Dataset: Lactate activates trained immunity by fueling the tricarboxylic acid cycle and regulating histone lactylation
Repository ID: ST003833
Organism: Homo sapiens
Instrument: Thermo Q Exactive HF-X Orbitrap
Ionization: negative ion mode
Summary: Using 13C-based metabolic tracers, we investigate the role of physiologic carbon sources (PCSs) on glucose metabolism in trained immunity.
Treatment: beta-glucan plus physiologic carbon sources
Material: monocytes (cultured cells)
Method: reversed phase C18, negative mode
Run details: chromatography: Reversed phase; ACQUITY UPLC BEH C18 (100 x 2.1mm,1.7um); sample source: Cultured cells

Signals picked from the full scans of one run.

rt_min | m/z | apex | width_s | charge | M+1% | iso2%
0.69 | 387.115 | 1.1e5 | 7 | - | - | -
0.69 | 417.986 | 9.9e4 | 4 | - | - | -
0.69 | 85.030 | 6.3e4 | 10 | - | - | -
0.69 | 160.062 | 5.5e4 | 14 | - | - | -
0.71 | 222.050 | 1.9e5 | 7 | - | - | -
0.71 | 115.040 | 1.7e5 | 6 | - | - | -
0.71 | 270.901 | 1.6e5 | 8 | - | - | -
0.71 | 212.921 | 1.6e5 | 7 | - | - | -
0.71 | 173.094 | 1.3e5 | 4 | - | - | -
0.71 | 181.996 | 1.2e5 | 4 | - | - | -
0.71 | 273.146 | 1.0e5 | 4 | - | - | -
0.71 | 194.050 | 9.4e4 | 4 | - | - | -
0.71 | 240.055 | 9.2e4 | 6 | - | - | -
0.71 | 316.948 | 9.1e4 | 7 | - | - | -
0.71 | 270.880 | 9.1e4 | 5 | - | - | -
0.71 | 99.045 | 6.3e4 | 4 | - | - | -
0.71 | 208.073 | 5.6e4 | 6 | - | - | -
0.74 | 213.086 | 1.7e5 | 10 | - | - | -
0.74 | 264.028 | 1.4e5 | 4 | - | - | -
0.74 | 136.029 | 1.4e5 | 4 | - | - | -
0.74 | 248.054 | 1.4e5 | 4 | - | - | -
0.74 | 108.021 | 1.3e5 | 4 | - | - | -
0.74 | 282.907 | 1.3e5 | 7 | - | - | -
0.74 | 229.060 | 1.2e5 | 7 | - | - | -
0.74 | 432.858 | 1.0e5 | 7 | - | - | -
0.74 | 416.884 | 1.0e5 | 7 | - | - | -
0.74 | 282.085 | 1.0e5 | 4 | - | - | -
0.74 | 242.940 | 9.2e4 | 7 | - | - | -
0.74 | 179.008 | 8.8e4 | 4 | - | - | -
0.74 | 134.048 | 8.0e4 | 10 | - | - | -
0.74 | 263.040 | 7.3e4 | 4 | - | - | -
0.74 | 237.988 | 6.7e4 | 6 | - | - | -
0.74 | 268.071 | 6.5e4 | 4 | - | - | -
0.74 | 380.844 | 6.1e4 | 7 | - | - | -
0.74 | 341.016 | 5.2e4 | 8 | - | - | -
0.74 | 298.881 | 5.0e4 | 7 | - | - | -
0.74 | 157.000 | 4.3e4 | 4 | - | - | -
0.76 | 216.032 | 1.9e5 | 6 | - | - | -
0.76 | 84.991 | 6.5e4 | 10 | - | - | -
0.76 | 286.091 | 6.3e4 | 5 | - | - | -
0.76 | 116.987 | 4.0e4 | 7 | - | - | -
0.76 | 228.964 | 3.4e4 | 5 | - | - | -
0.79 | 122.025 | 8.3e4 | 51 | - | - | -
0.82 | 282.156 | 8.0e4 | 7 | - | - | -
0.82 | 260.058 | 7.3e4 | 7 | - | - | -
0.82 | 317.139 | 6.9e4 | 8 | - | - | -
0.82 | 129.020 | 3.2e4 | 12 | - | - | -
0.82 | 156.078 | 1.7e4 | 9 | - | - | -
0.82 | 186.046 | 1.4e4 | 7 | - | - | -
0.82 | 102.989 | 1.3e4 | 11 | - | - | -
0.82 | 98.025 | 1.1e4 | 14 | - | - | -
0.82 | 73.030 | 1.0e4 | 22 | - | - | -
0.82 | 198.038 | 1.0e4 | 5 | - | - | -
0.84 | 145.037 | 7.7e3 | 10 | - | - | -
0.87 | 133.051 | 1.5e4 | 8 | - | - | -
0.87 | 239.115 | 1.3e4 | 12 | - | - | -
0.87 | 141.020 | 1.1e4 | 19 | - | - | -
0.87 | 258.075 | 7.8e3 | 10 | - | - | -
0.87 | 88.967 | 7.4e3 | 10 | - | - | -
0.90 | 105.020 | 4.9e4 | 11 | - | - | -
0.90 | 126.936 | 4.0e4 | 8 | - | - | -
0.90 | 117.020 | 3.6e4 | 21 | - | - | -
0.90 | 128.933 | 3.2e4 | 8 | - | - | -
0.90 | 172.062 | 1.9e4 | 8 | - | - | -
0.90 | 82.946 | 1.7e4 | 8 | - | - | -
0.90 | 84.943 | 1.1e4 | 8 | - | - | -
0.90 | 274.177 | 9.1e3 | 8 | - | - | -
0.93 | 149.048 | 2.3e4 | 16 | - | - | -
0.93 | 165.041 | 8.1e3 | 10 | - | - | -
0.95 | 181.996 | 7.6e4 | 10 | - | - | -
0.95 | 142.051 | 7.6e4 | 13 | 1 | 7 | -
0.95 | 160.062 | 2.3e4 | 8 | - | - | -
0.95 | 201.136 | 2.1e4 | 12 | - | - | -
0.95 | 228.099 | 1.3e4 | 10 | - | - | -
0.95 | 140.083 | 1.3e4 | 12 | - | - | -
0.95 | 112.017 | 7.4e3 | 10 | - | - | -
0.97 | 117.056 | 8.8e4 | 8 | - | - | -
0.97 | 90.028 | 7.0e4 | 6 | - | - | -
0.97 | 127.040 | 6.2e4 | 11 | - | - | -
0.97 | 194.050 | 4.3e4 | 13 | - | - | -
0.97 | 184.073 | 3.8e4 | 10 | - | - | -
0.97 | 83.050 | 1.7e4 | 12 | - | - | -
0.99 | 92.026 | 6.4e4 | 10 | - | - | -
0.99 | 330.052 | 1.5e4 | 10 | - | - | -
0.99 | 82.954 | 1.2e4 | 22 | - | - | -
0.99 | 95.025 | 1.2e4 | 24 | - | - | -
0.99 | 189.034 | 9.4e3 | 10 | - | - | -
1.00 | 362.042 | 1.7e4 | 7 | - | - | -
1.02 | 151.022 | 1.3e5 | 10 | 1 | 5 | -
1.02 | 210.008 | 9.6e4 | 7 | - | - | -
1.02 | 203.050 | 3.1e4 | 11 | - | - | -
1.02 | 382.101 | 2.5e4 | 7 | - | - | -
1.02 | 248.114 | 1.2e4 | 8 | - | - | -
1.02 | 236.004 | 1.1e4 | 15 | - | - | -
1.02 | 111.045 | 1.0e4 | 18 | - | - | -
1.02 | 218.098 | 8.2e3 | 10 | - | - | -
1.02 | 232.083 | 7.6e3 | 15 | - | - | -
1.04 | 199.025 | 1.5e5 | 6 | 1 | 6 | -
1.04 | 346.056 | 1.2e5 | 6 | - | - | -
1.04 | 117.056 | 1.0e5 | 6 | 1 | 5 | -
